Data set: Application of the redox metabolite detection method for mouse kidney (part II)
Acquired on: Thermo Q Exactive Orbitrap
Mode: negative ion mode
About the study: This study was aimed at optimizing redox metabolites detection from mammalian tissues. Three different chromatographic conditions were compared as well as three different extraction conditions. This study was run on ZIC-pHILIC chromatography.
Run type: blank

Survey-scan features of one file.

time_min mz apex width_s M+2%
15.51 150.938 4.4e4 34 -
15.51 294.135 3.7e4 12 -
15.51 339.200 3.6e4 13 -
15.51 292.891 3.2e4 9 -
15.51 240.887 2.7e4 6 -
15.51 332.862 2.4e4 4 -
15.53 482.825 3.4e4 6 -
15.53 110.025 2.9e4 15 -
15.53 536.784 2.6e4 7 -
15.53 318.887 2.5e4 6 -
15.56 166.023 5.0e4 46 -
15.56 146.025 3.9e4 15 -
15.56 464.992 3.1e4 6 -
15.56 392.835 2.9e4 6 -
15.56 319.899 2.8e4 7 -
15.56 377.861 2.6e4 6 -
15.56 412.849 2.4e4 3 -
15.58 450.818 4.7e4 5 -
15.58 223.028 4.5e4 6 -
15.58 197.903 4.3e4 25 -
15.58 93.019 3.2e4 7 -
15.58 99.009 3.2e4 10 -
15.58 259.921 3.1e4 13 -
15.58 330.860 3.0e4 4 -
15.58 450.832 2.8e4 4 -
15.58 273.890 2.5e4 6 -
15.58 362.866 2.4e4 6 -
15.61 116.924 5.3e4 6 -
15.61 164.939 4.0e4 12 -
15.61 116.080 3.4e4 33 -
15.61 169.123 3.4e4 9 -
15.61 111.020 3.0e4 15 -
15.61 111.009 2.9e4 6 -
15.63 234.945 4.1e4 3 -
15.63 102.056 3.8e4 24 -
15.63 235.954 3.3e4 6 -
15.63 344.822 3.1e4 7 -
15.66 265.164 3.7e4 4 -
15.66 117.056 3.1e4 6 -
15.66 221.182 2.7e4 4 -
15.66 221.155 2.6e4 7 -
15.66 255.900 2.6e4 15 -
15.66 282.911 2.4e4 10 -
15.68 348.862 3.4e4 6 -
15.68 297.153 3.4e4 4 -
15.68 428.826 2.8e4 7 -
15.68 254.925 2.7e4 4 -
15.68 277.144 2.7e4 6 -
15.68 464.991 2.6e4 4 -
15.68 370.853 2.5e4 7 -
15.71 116.924 5.9e4 10 -
15.71 135.030 4.0e4 21 -
15.71 291.894 3.3e4 4 -
15.71 256.916 3.2e4 4 -
15.71 234.158 3.1e4 22 -
15.71 432.899 2.9e4 4 -
15.71 398.874 2.9e4 6 -
15.71 156.895 2.6e4 6 -
15.71 340.796 2.5e4 7 -
15.73 156.955 4.4e4 15 -
15.73 116.933 4.0e4 6 -
15.73 160.949 3.6e4 12 -
15.73 431.030 3.0e4 4 -
15.73 460.845 2.6e4 6 -
15.73 277.931 2.4e4 4 -
15.73 256.846 2.4e4 3 -
15.76 241.145 4.3e4 4 -
15.76 185.118 3.9e4 6 -
15.76 220.147 3.8e4 10 -
15.76 160.936 3.6e4 13 -
15.76 235.954 3.6e4 6 -
15.76 169.087 3.3e4 6 -
15.76 370.853 3.2e4 4 -
15.76 282.252 3.0e4 4 -
15.76 520.809 2.8e4 10 -
15.76 156.952 2.8e4 21 -
15.76 299.888 2.6e4 3 -
15.76 259.921 2.5e4 4 -
15.76 233.191 2.5e4 4 -
15.76 249.171 2.4e4 7 -
15.78 116.080 3.1e4 12 -
15.78 322.862 2.9e4 18 -
15.78 107.050 2.6e4 12 -
15.78 235.904 2.5e4 4 -
15.81 99.009 4.9e4 7 -
15.81 168.961 4.8e4 10 -
15.81 113.061 4.7e4 16 -
15.81 92.022 4.1e4 40 -
15.81 182.010 3.6e4 10 -
15.81 450.832 3.3e4 4 -
15.81 223.076 3.1e4 7 -
15.81 476.806 2.9e4 4 -
15.81 316.882 2.7e4 4 -
15.81 228.926 2.7e4 5 -
15.81 378.856 2.5e4 3 -
15.81 96.960 2.5e4 7 -
15.83 212.879 4.7e4 13 -
15.83 253.217 4.1e4 10 -
15.83 157.051 3.4e4 9 -
15.83 170.028 3.4e4 9 -
